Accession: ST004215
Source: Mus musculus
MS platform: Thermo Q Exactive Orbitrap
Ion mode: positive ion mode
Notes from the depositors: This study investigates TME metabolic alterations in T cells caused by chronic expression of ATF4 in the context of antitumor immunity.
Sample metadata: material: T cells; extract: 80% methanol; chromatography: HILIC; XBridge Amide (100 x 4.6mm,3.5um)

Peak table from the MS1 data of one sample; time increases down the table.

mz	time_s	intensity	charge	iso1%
170.0923	657	6.1e4	-	-
256.1750	657	2.9e4	-	-
235.0920	657	2.4e4	-	-
431.3867	657	2.4e4	-	-
213.1131	657	2.1e4	-	-
160.1330	658	4.6e5	1	8
146.1619	658	9.1e4	-	-
361.1823	658	8.9e4	-	-
205.0817	658	6.7e4	-	-
683.9973	658	3.7e4	-	-
176.1279	658	3.4e4	-	-
168.0765	658	3.4e4	-	-
239.2479	658	3.2e4	-	-
220.1177	658	2.1e4	-	-
198.2088	660	4.3e5	-	-
257.9325	660	7.8e4	-	-
151.0865	660	5.1e4	-	-
274.9588	660	3.0e4	-	-
215.1025	660	2.0e4	-	-
62.9819	660	1.9e4	-	-
120.0655	662	5.6e5	-	-
126.1025	662	3.5e5	1	6
129.1387	662	2.6e5	-	-
132.0969	662	2.5e5	-	-
104.9923	662	1.9e5	-	-
245.1128	662	7.8e4	-	-
146.0187	662	5.8e4	-	-
146.1590	662	4.4e4	-	-
194.1022	662	3.1e4	-	-
667.0806	662	2.4e4	-	-
183.1239	662	2.3e4	-	-
261.1231	662	2.3e4	-	-
245.1856	662	2.2e4	-	-
148.1717	662	2.1e4	-	-
174.0759	662	1.8e4	-	-
132.1127	664	5.0e4	-	-
176.1391	664	5.0e4	-	-
362.1186	664	2.2e4	-	-
217.1044	664	2.2e4	-	-
195.1491	664	2.1e4	-	-
269.1071	664	1.9e4	-	-
144.9272	665	8.9e4	-	-
118.0826	665	5.9e4	-	-
191.0659	665	4.7e4	-	-
554.0769	665	3.6e4	-	-
80.9478	665	2.6e4	-	-
172.9374	665	2.1e4	-	-
186.9952	665	2.0e4	-	-
239.1487	665	2.0e4	-	-
132.1148	667	2.9e4	-	-
222.1961	667	2.3e4	-	-
258.1446	667	2.1e4	-	-
431.0719	669	3.0e4	-	-
110.0271	669	1.8e4	-	-
615.1527	670	1.5e5	-	-
202.9691	670	1.1e5	-	-
203.2228	672	2.8e5	1	11
96.9276	672	2.2e5	-	-
196.8681	672	1.8e5	-	-
158.9123	672	1.4e5	-	-
136.9323	672	9.0e4	-	-
147.1620	672	8.2e4	-	-
245.2333	672	3.5e4	-	-
153.9570	672	3.2e4	-	-
224.1390	672	3.0e4	-	-
199.9388	672	2.7e4	-	-
163.0267	672	2.6e4	-	-
168.0902	672	1.9e4	-	-
395.4100	674	1.5e5	1	24
213.2072	674	6.8e4	-	-
252.8347	674	5.7e4	-	-
132.1204	674	4.7e4	-	-
348.7650	674	4.7e4	-	-
233.0783	674	4.6e4	-	-
286.7745	674	4.0e4	-	-
312.8073	674	3.6e4	-	-
122.0714	674	3.6e4	-	-
260.8574	674	2.4e4	-	-
265.1114	675	2.5e5	1	15
156.0420	677	3.1e5	-	-
136.9341	677	3.0e5	-	-
268.8083	677	2.8e5	-	-
176.8837	677	1.8e5	-	-
310.8090	677	7.4e4	-	-
136.9557	677	5.7e4	-	-
181.9614	677	4.8e4	-	-
653.1088	677	4.4e4	-	-
209.9563	677	4.1e4	-	-
294.8447	677	4.1e4	-	-
288.7718	677	3.1e4	-	-
212.1391	677	2.7e4	-	-
214.8403	679	2.9e5	-	-
310.8188	679	2.1e5	-	-
270.8067	679	8.6e4	-	-
136.9305	679	7.7e4	-	-
274.1047	679	7.6e4	-	-
312.8166	679	6.9e4	-	-
350.7533	679	6.2e4	-	-
312.7983	679	5.6e4	-	-
366.7850	679	5.1e4	-	-
410.7746	679	3.3e4	-	-
665.1180	680	2.7e5	1	29
136.9228	680	1.2e5	-	-
338.8313	680	1.0e5	-	-
408.7950	680	9.9e4	-	-
109.9167	680	8.5e4	-	-
152.9350	680	5.7e4	-	-
207.1127	680	5.3e4	-	-
506.7723	680	4.9e4	-	-
195.9960	680	4.2e4	-	-
210.9403	680	4.1e4	-	-
438.7874	680	4.0e4	-	-
340.8294	680	3.8e4	-	-
193.9614	680	3.6e4	-	-
79.9815	680	3.6e4	-	-
312.8446	680	3.5e4	-	-
403.9669	680	3.0e4	-	-
207.9596	680	2.9e4	-	-
205.9614	682	1.5e5	-	-
234.9072	682	1.5e5	-	-
79.9920	682	9.3e4	-	-
232.8413	682	8.6e4	-	-
164.9350	682	8.3e4	-	-
238.8754	682	7.5e4	-	-
241.9977	682	7.1e4	-	-
166.0974	682	4.0e4	-	-
79.9862	682	3.8e4	-	-
294.9287	682	3.4e4	-	-
236.0081	682	3.4e4	-	-
310.8282	682	3.4e4	-	-
169.9606	682	3.1e4	-	-
114.0914	682	2.8e4	-	-
158.0400	682	2.8e4	-	-
303.9382	682	2.7e4	-	-
372.8285	684	5.4e5	-	-
528.8478	684	4.6e5	1	9
114.8927	684	4.2e5	-	-
238.9131	684	3.8e5	-	-
264.9275	684	3.3e5	-	-
274.8519	684	3.1e5	-	-
308.8491	684	2.6e5	-	-
530.8267	684	2.5e5	-	-
336.8892	684	2.3e5	-	-
336.8707	684	2.0e5	-	-
432.8498	684	1.9e5	-	-
374.8264	684	1.8e5	-	-
336.8521	684	1.7e5	-	-
414.2144	684	1.6e5	-	-
206.9818	684	1.5e5	-	-
276.8312	684	1.4e5	-	-
374.8079	684	1.4e5	-	-
362.9041	684	1.4e5	-	-
680.9277	684	1.4e5	-	-
180.8713	684	1.3e5	-	-
532.8062	684	1.2e5	-	-
470.8059	684	1.2e5	-	-
220.9011	684	1.2e5	-	-
434.8292	684	1.2e5	-	-
188.9114	684	1.1e5	-	-
532.8252	684	1.1e5	-	-
276.8497	684	1.0e5	-	-
116.8907	684	1.0e5	-	-
318.8777	684	9.8e4	-	-
434.8479	684	9.0e4	-	-
630.7802	684	9.0e4	-	-
208.9975	684	8.5e4	-	-
330.8182	684	8.3e4	-	-
405.0083	684	8.0e4	-	-
406.8260	684	7.6e4	-	-
198.9593	684	7.4e4	-	-
123.9198	684	6.5e4	-	-
266.8390	684	6.2e4	-	-
472.8037	684	6.1e4	-	-
434.8661	684	6.1e4	-	-
534.7850	684	6.0e4	-	-
436.8083	684	6.0e4	-	-
338.8498	684	5.7e4	-	-
212.8516	684	5.7e4	-	-
121.0162	684	5.6e4	-	-
628.8247	684	5.4e4	-	-
436.8267	684	5.1e4	-	-
376.8057	684	4.8e4	-	-
237.9787	684	4.7e4	-	-
278.8293	684	4.4e4	-	-
682.9263	684	4.2e4	-	-
839.9798	684	4.0e4	-	-
666.7575	684	3.9e4	-	-
534.8044	684	3.9e4	-	-
157.1334	684	3.8e4	-	-
294.8794	684	3.5e4	-	-
278.9516	684	3.5e4	-	-
460.8812	684	3.4e4	-	-
388.8597	684	3.4e4	-	-
252.8052	684	2.6e4	-	-
196.9611	685	4.9e5	-	-
136.9443	685	3.3e5	-	-
140.9361	685	2.9e5	-	-
234.9046	685	1.7e5	-	-
626.8237	685	1.4e5	-	-
140.9172	685	1.4e5	-	-
168.8620	685	1.2e5	-	-
212.8700	685	1.1e5	-	-
628.8005	685	1.1e5	-	-
234.9267	685	1.0e5	-	-
136.9212	685	1.0e5	-	-
305.9901	685	1.0e5	-	-
226.8670	685	7.8e4	-	-
386.0253	685	7.5e4	-	-
136.9522	685	6.6e4	-	-
376.7871	685	6.5e4	-	-
192.9063	685	4.8e4	-	-
423.9814	685	4.7e4	-	-
291.9745	685	4.7e4	-	-
191.9821	685	4.6e4	-	-
194.9455	685	4.4e4	-	-
204.9064	685	4.2e4	-	-
472.7848	685	4.1e4	-	-
195.1602	685	4.0e4	-	-
154.0972	685	3.8e4	-	-
268.8363	685	3.8e4	-	-
724.7994	685	3.7e4	-	-
98.0002	685	3.7e4	-	-
408.8236	685	3.4e4	-	-
780.8824	685	3.3e4	-	-
486.8369	685	3.0e4	-	-
148.1159	685	2.7e4	-	-
66.0340	685	2.3e4	-	-
605.0174	687	4.7e5	1	17
702.0702	687	4.0e5	1	25
193.9979	687	2.8e5	-	-
642.9725	687	2.5e5	1	22
210.8725	687	2.2e5	-	-
740.0262	687	1.8e5	-	-
310.8465	687	1.4e5	-	-
151.9508	687	1.4e5	-	-
136.9579	687	8.0e4	-	-
77.9263	687	7.0e4	-	-
234.9010	687	6.6e4	-	-
174.8958	687	6.3e4	-	-
410.9851	687	5.4e4	-	-
80.9867	687	5.2e4	-	-
170.8594	687	5.1e4	-	-
84.0574	687	5.0e4	-	-
364.9019	687	5.0e4	-	-
630.8015	687	4.2e4	-	-
179.9458	687	3.8e4	-	-
122.9244	689	1.7e5	-	-
422.0354	689	5.9e4	-	-
373.0288	689	5.4e4	-	-
79.9922	690	9.1e4	-	-
269.9439	690	6.4e4	-	-
358.2521	690	4.5e4	-	-
168.1228	690	4.5e4	-	-
212.0429	692	4.9e5	-	-
356.8548	692	3.1e5	-	-
318.8990	692	2.6e5	-	-
512.8739	692	2.0e5	-	-
249.9986	692	2.0e5	-	-
348.0696	692	1.9e5	-	-
132.0978	692	1.8e5	-	-
258.8781	692	1.8e5	-	-
335.0732	692	1.2e5	-	-
320.8781	692	1.1e5	-	-
194.8986	692	1.0e5	-	-
416.8759	692	1.0e5	-	-
358.8340	692	8.6e4	-	-
314.8439	692	8.4e4	-	-
216.8677	692	8.2e4	-	-
610.8499	692	7.9e4	-	-
514.8524	692	7.7e4	-	-
358.8527	692	7.7e4	-	-
514.8718	692	7.4e4	-	-
626.9984	692	7.3e4	-	-
496.8999	694	4.4e5	-	-
400.9203	694	4.1e5	-	-
192.0395	694	3.8e5	-	-
302.9254	694	3.7e5	-	-
242.9042	694	2.9e5	-	-
248.9535	694	2.2e5	-	-
482.9242	694	1.8e5	-	-
282.8964	694	1.7e5	-	-
276.9010	694	1.6e5	-	-
330.9562	694	1.5e5	-	-
414.2149	694	1.5e5	-	-
589.0432	694	1.3e5	-	-
80.9537	694	1.3e5	-	-
98.9186	694	1.1e5	-	-
686.0952	694	9.6e4	-	-
191.0078	694	9.4e4	-	-
124.0587	694	9.2e4	-	-
346.9297	694	8.2e4	-	-
163.9718	694	6.2e4	-	-
96.9218	695	4.2e5	-	-
146.9254	695	3.6e5	-	-
562.9283	695	3.3e5	-	-
226.9302	695	3.1e5	-	-
406.9098	695	3.1e5	-	-
178.0238	695	1.8e5	-	-
326.9048	695	1.2e5	-	-
160.9586	695	9.8e4	-	-
358.9044	695	9.3e4	-	-
278.8987	695	8.4e4	-	-
152.9748	695	7.5e4	-	-
149.9925	695	7.3e4	-	-
286.9302	695	5.9e4	-	-
232.9794	697	4.1e5	-	-
178.9247	697	2.0e5	-	-
548.9341	697	1.7e5	-	-
274.0425	697	1.2e5	-	-
726.9326	697	1.1e5	-	-
488.9126	697	1.1e5	-	-
120.9707	697	1.1e5	-	-
630.9350	697	8.6e4	-	-
120.9699	697	8.3e4	-	-
628.9572	699	5.3e5	1	17
260.9277	699	4.2e5	-	-
710.9589	699	2.8e5	-	-
266.9228	699	2.5e5	-	-
270.9567	699	2.3e5	-	-
644.9311	699	2.0e5	-	-
570.9153	699	2.0e5	-	-
652.9181	699	1.8e5	-	-
262.9251	699	1.7e5	-	-
310.9123	699	1.6e5	-	-
816.9221	699	1.4e5	-	-
734.9208	699	1.4e5	-	-
392.9156	699	1.3e5	-	-
284.9886	699	1.2e5	-	-
638.9229	699	1.2e5	-	-
534.9399	699	1.2e5	-	-
188.9533	699	1.1e5	-	-
370.0517	699	9.8e4	-	-
135.9770	699	7.5e4	-	-
260.0272	699	7.4e4	-	-
532.9599	700	4.9e5	-	-
554.9419	700	4.6e5	-	-
314.9822	700	3.9e5	-	-
636.9443	700	3.8e5	-	-
472.9391	700	3.3e5	-	-
450.9575	700	3.0e5	-	-
792.9617	700	2.0e5	-	-
614.9609	700	1.4e5	-	-
556.9205	700	8.1e4	-	-
113.0708	700	5.9e4	-	-
450.9763	702	4.0e5	-	-
718.9469	702	3.6e5	-	-
542.9613	702	1.6e5	-	-
424.9331	702	1.4e5	-	-
478.9885	702	1.0e5	-	-
506.9365	702	8.5e4	-	-
123.0845	702	7.3e4	-	-
269.0103	704	3.2e5	-	-
560.9915	704	7.0e4	-	-
186.9835	705	4.9e5	-	-
104.9873	705	4.4e5	-	-
134.0187	705	3.0e5	-	-
532.9809	705	2.6e5	-	-
105.0042	705	1.8e5	-	-
583.9621	705	1.8e5	-	-
695.9883	705	1.6e5	-	-
624.9628	705	1.5e5	-	-
234.0245	705	1.4e5	-	-
352.9590	705	1.3e5	-	-
833.9626	705	8.5e4	-	-
155.0813	705	7.6e4	-	-
237.9959	705	6.5e4	-	-
800.9489	707	3.1e5	-	-
104.9855	707	2.2e5	-	-
396.9851	707	1.7e5	-	-
614.9841	707	1.5e5	-	-
874.9632	707	1.5e5	-	-
105.0458	707	1.4e5	-	-
104.9790	707	1.3e5	-	-
215.0401	707	1.0e5	-	-
205.9706	707	9.8e4	-	-
555.9659	707	7.6e4	-	-
587.9559	709	2.3e5	-	-
342.9301	709	2.2e5	-	-
185.1649	709	1.5e5	-	-
356.0450	709	1.0e5	-	-
162.0136	709	9.2e4	-	-
747.9672	709	8.3e4	-	-
246.9506	710	5.1e5	-	-
616.9768	710	4.0e5	-	-
858.9906	710	3.7e5	-	-
217.0921	710	1.7e5	-	-
130.9576	710	1.2e5	-	-
338.0192	710	1.0e5	-	-
202.9898	710	1.0e5	-	-
821.9822	710	9.0e4	-	-
496.9573	710	7.6e4	-	-
657.9779	712	3.6e5	-	-
698.9789	712	3.3e5	-	-
146.0127	712	2.8e5	-	-
164.9478	712	2.8e5	-	-
882.9515	712	1.9e5	-	-
216.0217	712	1.8e5	-	-
120.9872	712	1.4e5	-	-
160.0345	712	1.4e5	-	-
284.9927	712	1.3e5	-	-
